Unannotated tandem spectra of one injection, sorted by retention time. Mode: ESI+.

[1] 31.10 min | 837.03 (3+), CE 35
strong (>30%): 947.17
medium (5-30%): 948.06 799.64 1040.42 996.68 938.17 599.12 756.35 500.14 1168.22 693.91 885.36
weak (<5%): 387.17 631.89

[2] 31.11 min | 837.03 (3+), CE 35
strong (>30%): 946.97 947.65
medium (5-30%): 799.63 1040.15 825.50 938.13 1097.66 694.04 1087.35 996.76 599.15 500.27 1168.32 464.23

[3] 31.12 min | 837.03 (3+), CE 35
strong (>30%): 947.17
medium (5-30%): 948.07 800.00 938.25 599.08 693.84 825.52 499.98 756.45 1040.03 518.17 1087.45 996.63
weak (<5%): 986.46

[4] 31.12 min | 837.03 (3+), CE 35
strong (>30%): 947.21 948.19
medium (5-30%): 799.65 1040.20 825.38 632.00 693.71 732.40 500.03 599.15 387.11 800.45 756.27
weak (<5%): 793.90

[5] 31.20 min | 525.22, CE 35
strong (>30%): 487.44 507.13
medium (5-30%): 481.85 363.04 345.12 327.33 450.25 436.88 357.12 460.48 376.83 328.29 508.68 482.48

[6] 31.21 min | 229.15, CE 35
strong (>30%): 115.88
medium (5-30%): 85.93
weak (<5%): 211.06

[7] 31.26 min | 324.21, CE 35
strong (>30%): 268.12

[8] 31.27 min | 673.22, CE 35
strong (>30%): 655.37 544.18 589.99 583.25 469.27 505.28 395.15 636.92 627.46 659.12 526.30 504.26
medium (5-30%): 594.01 584.39

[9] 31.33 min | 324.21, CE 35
strong (>30%): 268.12

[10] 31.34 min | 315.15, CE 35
strong (>30%): 157.96
medium (5-30%): 297.02 273.29

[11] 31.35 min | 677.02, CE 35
strong (>30%): 530.16
medium (5-30%): 658.17 501.61 564.13 417.42 627.32 649.48 579.12 355.19 514.30 601.25 520.16 659.17 644.61

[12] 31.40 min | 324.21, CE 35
strong (>30%): 268.13

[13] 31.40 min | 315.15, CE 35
strong (>30%): 158.00
medium (5-30%): 273.20 297.05 111.97

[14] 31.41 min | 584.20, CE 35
strong (>30%): 325.09 454.15
medium (5-30%): 566.19 436.15 437.18
weak (<5%): 455.08 485.38

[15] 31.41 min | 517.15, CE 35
strong (>30%): 162.97 324.76
medium (5-30%): 384.97 355.08 307.07 433.90 499.36 401.94 349.01
weak (<5%): 500.29 509.00 471.95 360.19

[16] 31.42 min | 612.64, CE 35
strong (>30%): 595.30 592.48 433.21 516.16 593.97 447.70
medium (5-30%): 205.11 497.35 591.84 483.26 526.19 353.06 534.83 370.25

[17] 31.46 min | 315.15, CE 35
strong (>30%): 157.94
medium (5-30%): 297.04 291.64 273.32

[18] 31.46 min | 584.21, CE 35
strong (>30%): 325.12 454.13
medium (5-30%): 566.31 437.24 436.14

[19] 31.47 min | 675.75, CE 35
strong (>30%): 628.99 558.88 577.08 574.36 547.27 630.70 518.20 473.37 557.47 642.72 417.11 372.38 666.71 290.92

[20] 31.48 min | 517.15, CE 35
strong (>30%): 162.92 324.95
medium (5-30%): 324.30 499.53 307.14 508.37 494.68 348.91 456.55 354.68
weak (<5%): 384.51 443.64 417.59 505.47

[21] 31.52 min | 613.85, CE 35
strong (>30%): 594.93 455.87 570.25 485.12 516.32 602.28 484.15 395.74 558.06 577.47 596.26 449.16
medium (5-30%): 605.71 355.08

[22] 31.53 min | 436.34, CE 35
strong (>30%): 390.91
medium (5-30%): 392.13 418.05 425.55 393.18
weak (<5%): 355.28

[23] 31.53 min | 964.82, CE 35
strong (>30%): 891.01 922.99 818.31 945.85 802.21 891.61
medium (5-30%): 807.19 640.09 316.32 836.33 877.78 853.01 758.27

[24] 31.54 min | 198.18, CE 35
strong (>30%): 82.81 96.94 106.97 94.84 80.89 68.86 120.92 110.78 92.97 179.99 127.97
medium (5-30%): 114.02 125.07 99.92

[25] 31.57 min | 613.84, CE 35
strong (>30%): 516.36 485.22 596.07 467.17 484.23 595.17 552.05 520.15 590.43 589.52 364.08 568.04 399.13 354.83

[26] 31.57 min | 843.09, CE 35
strong (>30%): 825.47 786.26 676.18 767.67 712.22 295.33 789.98 690.47 723.33 700.99 709.08 598.26
medium (5-30%): 710.36 376.86

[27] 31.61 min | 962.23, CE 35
strong (>30%): 944.01 521.36
medium (5-30%): 782.56 952.02

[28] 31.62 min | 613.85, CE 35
strong (>30%): 567.95 466.90 595.33 577.79 484.17 516.24 355.00 277.48 455.95 596.20 352.43 534.96 597.39 306.10

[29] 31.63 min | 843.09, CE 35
strong (>30%): 824.03 804.74 667.55 807.41 709.97 822.56 714.41 780.18 638.95 710.84 558.37 547.16 677.29 677.99

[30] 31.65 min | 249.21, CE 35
strong (>30%): 172.91 114.87
medium (5-30%): 230.93 116.80 174.93 221.06 193.12 100.76
weak (<5%): 132.79 114.24

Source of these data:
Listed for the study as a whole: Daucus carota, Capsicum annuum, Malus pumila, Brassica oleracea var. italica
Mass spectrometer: LTQ-FT (Thermo Fisher Scientific)
This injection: isolate: KDRI2022_SE62_KP003; organism: Daucus carota; tissue: root
Project: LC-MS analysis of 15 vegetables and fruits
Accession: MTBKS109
